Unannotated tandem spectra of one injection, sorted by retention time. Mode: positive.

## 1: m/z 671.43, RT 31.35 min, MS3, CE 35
(182.5414,132), (192.7185,252), (273.3499,248), (377.4039,151), (449.8231,214), (476.2085,999), (498.8643,97), (518.2361,464), (539.7009,231), (544.0226,122), (549.3735,485), (556.4886,393), (557.8679,231), (633.0306,143), (659.7758,761), (661.7191,122), (664.4637,331)

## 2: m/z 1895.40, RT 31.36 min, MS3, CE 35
(879.4835,103), (1742.4410,37), (1821.9059,115), (1828.2983,126), (1833.6276,52), (1841.7301,51), (1850.1166,102), (1855.1317,165), (1858.6993,41), (1863.6261,449), (1864.3864,175), (1867.2030,113), (1878.8528,122), (1880.0388,119), (1881.7235,41), (1883.1718,999), (1884.2014,362), (1890.2800,103)

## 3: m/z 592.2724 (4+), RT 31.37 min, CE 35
(532.3020,81), (559.4794,129), (560.1019,137), (583.9318,66), (625.5474,88), (664.1995,58), (665.4882,75), (671.3225,346), (745.2353,90), (746.0890,159), (751.9202,161), (1898.3141,76), (1915.0184,140), (1943.8118,79), (1977.6399,999), (1981.5978,251), (1993.6334,217), (1994.4797,687)

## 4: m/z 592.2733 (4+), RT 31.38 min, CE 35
(532.0645,116), (559.4979,225), (625.4734,107), (664.2879,104), (665.2101,93), (671.3522,172), (708.8961,79), (745.6588,89), (1815.6451,79), (1959.8256,107), (1966.6799,93), (1972.1559,213), (1975.9733,229), (1979.5582,285), (1982.6725,187), (1984.9281,94), (1990.2834,145), (1999.5935,999)

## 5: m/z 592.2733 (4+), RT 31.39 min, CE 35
(532.2368,261), (559.5967,250), (564.0264,303), (584.0435,382), (625.6263,382), (665.6098,298), (671.3654,751), (708.9916,323), (745.3386,396), (746.3831,381), (752.0291,415), (1941.9169,619), (1949.1267,281), (1963.1444,283), (1979.4779,226), (1982.0955,279), (1988.6146,999), (1999.7834,346)

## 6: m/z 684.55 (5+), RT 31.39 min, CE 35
(512.4208,104), (641.6105,207), (658.2042,109), (661.6974,243), (720.5565,142), (727.5947,999), (783.8544,483), (801.4681,360), (802.1002,260), (969.4547,121), (1937.7357,242), (1945.1971,172), (1965.5197,561), (1967.9918,105), (1977.0012,68), (1980.2352,72), (1983.6320,82), (1995.7626,877)

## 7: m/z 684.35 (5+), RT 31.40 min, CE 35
(658.3322,46), (662.0227,46), (720.4139,41), (727.5632,202), (783.9494,175), (801.5192,143), (1870.4056,287), (1904.6080,59), (1931.9890,52), (1939.1527,82), (1940.8732,999), (1945.4708,127), (1950.7736,42), (1979.9528,184), (1983.1272,71), (1987.1858,54), (1990.2697,140), (1994.1047,66)

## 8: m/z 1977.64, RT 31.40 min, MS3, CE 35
(1785.0728,47), (1811.6821,131), (1845.6763,96), (1860.2529,52), (1913.5378,118), (1922.0767,61), (1938.8997,357), (1940.0493,510), (1945.3311,755), (1947.1218,45), (1950.7673,68), (1954.6653,117), (1957.5234,268), (1961.7478,232), (1968.8157,62), (1969.8228,999), (1972.1240,364), (1974.6321,764)

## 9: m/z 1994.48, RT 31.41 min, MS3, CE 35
(1813.6914,859), (1830.5134,562), (1879.0996,400), (1888.2546,286), (1923.2991,247), (1934.9397,292), (1942.9978,434), (1944.6077,999), (1948.0149,208), (1953.5457,467), (1971.2859,374), (1974.2974,308), (1977.1309,279), (1981.9817,249), (1983.7659,818), (1987.8708,193), (1991.2024,339), (1991.8997,438)

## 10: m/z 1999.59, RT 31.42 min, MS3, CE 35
(1804.1167,233), (1811.5068,186), (1830.3054,115), (1849.6926,135), (1874.2664,159), (1924.5137,207), (1927.3254,143), (1937.0283,162), (1944.5466,158), (1945.9236,181), (1958.0842,339), (1967.4417,708), (1969.6204,169), (1974.2942,160), (1975.1990,640), (1975.8989,228), (1982.4016,638), (1984.4480,999)

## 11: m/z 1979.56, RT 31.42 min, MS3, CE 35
(1874.2632,135), (1883.1279,418), (1884.3684,93), (1906.5876,138), (1917.2983,330), (1938.1716,132), (1944.6628,178), (1949.5537,94), (1952.3459,306), (1954.0994,417), (1955.6096,401), (1956.7451,521), (1960.6296,429), (1968.3564,999), (1974.9072,182), (1975.8230,178), (1976.5525,145), (1977.2000,322)

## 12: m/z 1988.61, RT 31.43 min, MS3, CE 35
(1778.6089,74), (1871.3462,127), (1873.8621,234), (1903.3127,64), (1905.3665,113), (1908.6521,68), (1910.9939,158), (1930.1682,126), (1931.7849,126), (1937.2126,437), (1939.5110,77), (1946.7354,63), (1951.4336,269), (1956.1997,92), (1967.4089,68), (1973.7014,219), (1976.2102,464), (1980.8362,999)

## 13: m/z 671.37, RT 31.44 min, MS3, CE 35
(196.5419,263), (266.1635,549), (270.9576,153), (301.2159,87), (451.6331,190), (475.9176,570), (543.8935,466), (557.5843,999), (627.2120,195), (628.0717,298), (633.0596,867), (633.8826,761), (659.4904,550)

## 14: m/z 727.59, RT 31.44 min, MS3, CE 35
(417.9695,324), (544.4894,246), (552.5867,999), (567.1544,287), (635.0306,216), (658.2778,194), (658.9574,517), (668.2620,320), (671.0504,426), (681.5465,176), (690.5368,496), (694.4849,454), (699.1528,945), (702.0977,259), (703.4685,204), (707.2244,346), (711.6827,320), (712.3951,233)

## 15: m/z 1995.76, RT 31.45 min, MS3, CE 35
(1807.7046,44), (1828.3567,65), (1865.5330,486), (1895.2500,52), (1902.9414,332), (1909.5916,53), (1913.0359,316), (1932.8811,350), (1937.4854,63), (1953.4385,95), (1955.0684,825), (1959.2039,110), (1967.2217,94), (1973.6399,48), (1980.9995,123), (1982.7170,179), (1983.7434,999), (1990.0713,156)

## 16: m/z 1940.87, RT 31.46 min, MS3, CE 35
(1752.7612,21), (1821.1821,26), (1828.2483,50), (1845.0991,240), (1854.2668,23), (1864.7751,70), (1894.3604,634), (1903.3357,24), (1904.8555,91), (1914.2371,30), (1922.7012,34), (1924.0657,92), (1925.0037,999), (1932.9512,406)

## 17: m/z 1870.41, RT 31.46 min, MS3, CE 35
(1145.8794,116), (1690.5358,304), (1695.1488,224), (1700.7139,318), (1747.7181,111), (1759.3375,164), (1762.4346,104), (1786.1364,134), (1794.7888,106), (1811.9044,350), (1824.9147,666), (1836.1862,195), (1843.1681,319), (1851.8256,196), (1854.4611,227), (1856.2229,131), (1860.2731,999), (1867.3485,147)

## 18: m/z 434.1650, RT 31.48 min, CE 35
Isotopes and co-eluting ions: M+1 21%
(127.9236,999), (247.8751,44), (272.0771,36), (287.0021,40), (289.9282,48), (305.2627,55), (344.9554,31), (355.7991,51), (367.3014,62), (372.4323,54), (389.4101,20), (397.7864,63), (416.2609,97), (417.1273,98), (419.8728,42)

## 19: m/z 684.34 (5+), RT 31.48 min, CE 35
(661.7045,166), (727.4637,360), (783.9567,145), (801.3206,110), (801.9471,228), (1830.9437,240), (1894.7668,223), (1898.5569,93), (1903.9843,146), (1940.9532,98), (1943.5858,144), (1960.6429,196), (1967.4845,123), (1971.6166,999), (1975.9359,734), (1990.4690,173), (1993.2311,95), (1997.4777,214)

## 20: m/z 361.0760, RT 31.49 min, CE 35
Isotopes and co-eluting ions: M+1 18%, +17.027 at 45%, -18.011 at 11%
(151.0161,298), (158.1316,43), (169.1302,124), (199.1704,39), (227.0455,69), (302.0289,37), (306.2949,56), (315.0755,93), (316.9736,73), (320.0974,70), (320.8015,95), (325.1934,116), (329.8815,87), (333.0922,95), (340.1261,164), (342.9114,999), (352.7889,72), (354.9330,85)

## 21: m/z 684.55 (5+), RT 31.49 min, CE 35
(512.3103,101), (627.0621,72), (641.4234,223), (652.7265,60), (658.1662,106), (661.6236,296), (720.5316,202), (727.5378,999), (783.8609,449), (801.5956,777), (969.5986,98), (1909.3976,84), (1914.0642,51), (1960.3051,83), (1969.8727,106), (1980.9813,89), (1992.5729,188), (1996.4362,59)

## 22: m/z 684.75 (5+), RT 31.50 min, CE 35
(641.4588,102), (661.9472,93), (720.6610,123), (727.6562,465), (783.8083,175), (801.6128,191), (1801.5729,200), (1912.2146,297), (1938.1080,230), (1945.8586,137), (1947.6600,235), (1957.6810,120), (1961.9752,121), (1969.1306,119), (1969.9071,170), (1981.2977,298), (1995.4493,999), (1999.9047,91)

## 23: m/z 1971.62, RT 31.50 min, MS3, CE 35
(1759.4922,153), (1821.7534,120), (1830.2910,110), (1852.3860,184), (1854.8140,117), (1872.4075,345), (1905.7188,91), (1920.0906,999), (1938.3323,704), (1944.4365,177), (1945.1821,333), (1951.1106,393), (1955.6765,110), (1957.9304,102), (1958.5759,105), (1963.1338,86), (1964.6379,107), (1967.1135,337)

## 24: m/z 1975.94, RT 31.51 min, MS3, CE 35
(1836.0579,317), (1853.0762,552), (1893.8540,274), (1904.9885,311), (1906.4150,413), (1926.0544,258), (1927.9622,447), (1935.4897,795), (1936.3560,335), (1942.2969,471), (1948.9326,999), (1952.9146,997), (1953.5833,881), (1958.8440,254), (1960.3171,522), (1971.0979,403), (1973.0081,422), (1973.9802,395)

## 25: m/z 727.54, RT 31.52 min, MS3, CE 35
(313.2227,148), (465.5284,43), (468.3133,404), (553.5192,140), (566.6884,53), (571.2679,44), (634.3125,413), (669.1891,233), (690.4122,436), (694.5663,999), (696.9903,152), (707.4525,444), (708.4965,89), (713.9086,750), (716.1535,421)

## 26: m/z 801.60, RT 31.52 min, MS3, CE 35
(281.0863,114), (427.6492,115), (641.0917,253), (652.0712,154), (671.3560,109), (699.5826,136), (717.2344,93), (721.1507,93), (732.8491,122), (733.5356,76), (749.0220,999), (751.6473,95), (757.2726,196), (773.4317,421), (777.2424,141), (780.3070,78), (788.3433,172), (789.7215,489)

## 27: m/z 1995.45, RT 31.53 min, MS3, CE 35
(1835.6812,26), (1862.1943,275), (1898.7649,44), (1942.4773,70), (1950.5410,37), (1953.1599,37), (1960.5325,31), (1965.6565,74), (1972.5833,35), (1976.9961,29), (1977.7529,31), (1981.3577,194), (1982.8735,30), (1984.0288,554), (1986.1941,59), (1987.1184,74), (1988.6309,28), (1991.8872,999)

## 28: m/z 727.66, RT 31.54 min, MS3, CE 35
(353.8665,51), (424.4513,118), (426.4552,129), (482.2500,113), (537.5312,176), (552.4745,708), (555.5690,219), (576.5906,475), (588.1574,487), (616.7136,85), (623.3458,218), (636.9381,469), (642.5314,337), (676.5472,96), (701.5603,185), (714.2152,999), (716.9525,386), (718.3640,859)

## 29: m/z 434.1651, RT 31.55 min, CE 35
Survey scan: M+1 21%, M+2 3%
(128.0404,999), (163.0754,26), (307.1902,34), (386.1111,37), (398.7736,23), (416.3654,95)

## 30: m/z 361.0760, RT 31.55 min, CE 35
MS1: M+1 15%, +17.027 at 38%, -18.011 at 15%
(151.0775,229), (186.9959,32), (188.9686,29), (199.1223,41), (246.8309,38), (297.8529,41), (314.8491,31), (318.2939,37), (324.9537,54), (329.1979,21), (333.2279,29), (342.8513,999), (352.1350,153)

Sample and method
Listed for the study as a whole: food metagenome, blank sample
Mass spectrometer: LTQ-FT (Thermo Fisher Scientific)
Sample: food: Tofu; organism: food metagenome
Project: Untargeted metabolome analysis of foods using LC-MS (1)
